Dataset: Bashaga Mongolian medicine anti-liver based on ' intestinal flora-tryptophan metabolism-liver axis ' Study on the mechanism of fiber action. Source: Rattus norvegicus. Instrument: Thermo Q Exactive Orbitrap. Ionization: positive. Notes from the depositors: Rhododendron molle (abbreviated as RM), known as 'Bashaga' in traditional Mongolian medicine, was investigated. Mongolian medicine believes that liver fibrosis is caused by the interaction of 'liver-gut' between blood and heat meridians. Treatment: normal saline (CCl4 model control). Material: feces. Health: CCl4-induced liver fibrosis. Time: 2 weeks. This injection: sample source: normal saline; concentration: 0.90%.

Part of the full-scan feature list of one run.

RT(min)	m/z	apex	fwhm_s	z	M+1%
2.28	126.9723	1.1e6	19	-	-
2.28	140.9515	9.4e5	55	-	-
2.28	131.9300	9.3e5	49	-	-
2.28	142.9670	9.1e5	62	-	-
2.28	276.8969	8.8e5	13	-	-
2.28	149.9405	7.2e5	49	-	-
2.28	287.8889	6.7e5	8	-	-
2.28	173.9850	5.6e5	10	-	-
2.28	180.9900	5.2e5	65	-	-
2.28	158.9490	5.0e5	21	-	-
2.28	116.9723	4.9e5	53	-	-
2.28	172.9566	4.3e5	13	-	-
2.28	305.8997	4.2e5	6	-	-
2.28	176.9721	4.0e5	47	-	-
2.28	177.9799	3.6e5	10	-	-
2.28	141.9530	3.6e5	28	-	-
2.28	186.9565	3.4e5	57	-	-
2.28	133.9270	2.8e5	15	-	-
2.28	151.9376	2.4e5	26	-	-
2.28	236.8781	1.8e5	8	-	-
2.28	242.8920	1.7e5	47	-	-
2.28	139.0755	1.5e5	45	-	-
2.28	141.9834	1.5e5	10	-	-
2.28	178.9600	1.4e5	26	-	-
2.28	253.8808	1.3e5	8	-	-
2.28	226.9752	1.3e5	15	-	-
2.28	235.9601	1.2e5	8	-	-
2.28	143.9747	1.2e5	8	-	-
2.31	223.9886	7.3e5	60	-	-
2.31	265.0007	3.9e5	6	-	-
2.31	186.9812	3.7e5	28	-	-
2.38	232.1545	1.9e6	8	-	-
2.38	144.1021	1.8e6	15	-	-
2.38	248.1495	1.6e6	8	-	-
2.38	223.1080	1.6e6	8	-	-
2.38	247.1654	1.5e6	8	-	-
2.38	238.1551	1.5e6	8	-	-
2.38	168.0658	1.5e6	14	-	-
2.38	296.0993	1.4e6	14	-	-
2.38	243.1342	1.4e6	30	-	-
2.38	176.1283	1.3e6	8	-	-
2.38	231.1343	1.3e6	10	-	-
2.38	248.1244	1.1e6	14	-	-
2.38	190.1076	1.1e6	21	-	-
2.38	226.0712	1.0e6	8	-	-
2.38	226.1188	9.9e5	13	-	-
2.38	291.1375	9.5e5	8	-	-
2.38	130.0866	9.3e5	19	-	-
2.38	275.1603	9.3e5	13	-	-
2.38	123.0557	9.3e5	10	-	-
2.38	274.0923	9.3e5	10	-	-
2.38	134.0603	8.9e5	8	-	-
2.38	174.1128	8.4e5	13	-	-
2.38	301.1507	8.3e5	13	-	-
2.38	192.0881	8.2e5	8	-	-
2.38	114.0554	8.1e5	8	-	-
2.38	238.0711	8.0e5	8	-	-
2.38	126.0917	7.8e5	8	-	-
2.38	302.1350	7.8e5	13	-	-
2.38	216.1709	7.5e5	6	-	-
2.38	234.1337	7.3e5	15	-	-
2.38	200.1284	7.0e5	13	-	-
2.38	273.1271	6.6e5	8	-	-
2.38	185.1288	6.3e5	25	-	-
2.38	218.1026	6.2e5	15	-	-
2.38	305.1346	6.0e5	15	-	-
2.38	264.1344	5.9e5	23	-	-
2.38	175.1192	5.4e5	13	-	-
2.38	186.1127	5.4e5	19	-	-
2.38	316.1503	5.1e5	19	-	-
2.38	384.2134	5.1e5	10	-	-
2.38	288.1557	5.0e5	17	-	-
2.38	175.1080	4.9e5	8	-	-
2.38	234.0984	4.8e5	15	-	-
2.38	224.1396	4.5e5	10	-	-
2.38	244.1184	4.4e5	34	-	-
2.38	276.1560	4.4e5	13	-	-
2.38	317.1709	4.4e5	10	-	-
2.38	331.1612	4.3e5	10	-	-
2.38	213.0872	4.0e5	25	-	-
2.38	361.1718	4.0e5	12	-	-
2.38	266.1501	3.8e5	21	-	-
2.38	214.1440	3.8e5	13	-	-
2.38	357.1659	3.7e5	15	-	-
2.38	157.1337	3.7e5	6	-	-
2.38	222.0875	3.7e5	17	-	-
2.38	115.0394	3.3e5	10	-	-
2.38	231.0978	3.1e5	15	-	-
2.38	278.1603	3.0e5	15	-	-
2.38	276.1442	2.7e5	16	-	-
2.38	243.0979	2.6e5	21	-	-
2.38	145.0497	2.6e5	6	-	-
2.42	283.1292	1.6e6	13	-	-
2.42	212.0921	1.6e6	19	-	-
2.42	270.0975	1.5e6	10	-	-
2.42	200.1032	1.5e6	10	-	-
2.42	213.1236	1.4e6	13	-	-
2.42	289.1397	1.4e6	10	-	-
2.42	215.1030	1.3e6	10	-	-
2.42	227.1028	1.3e6	10	-	-
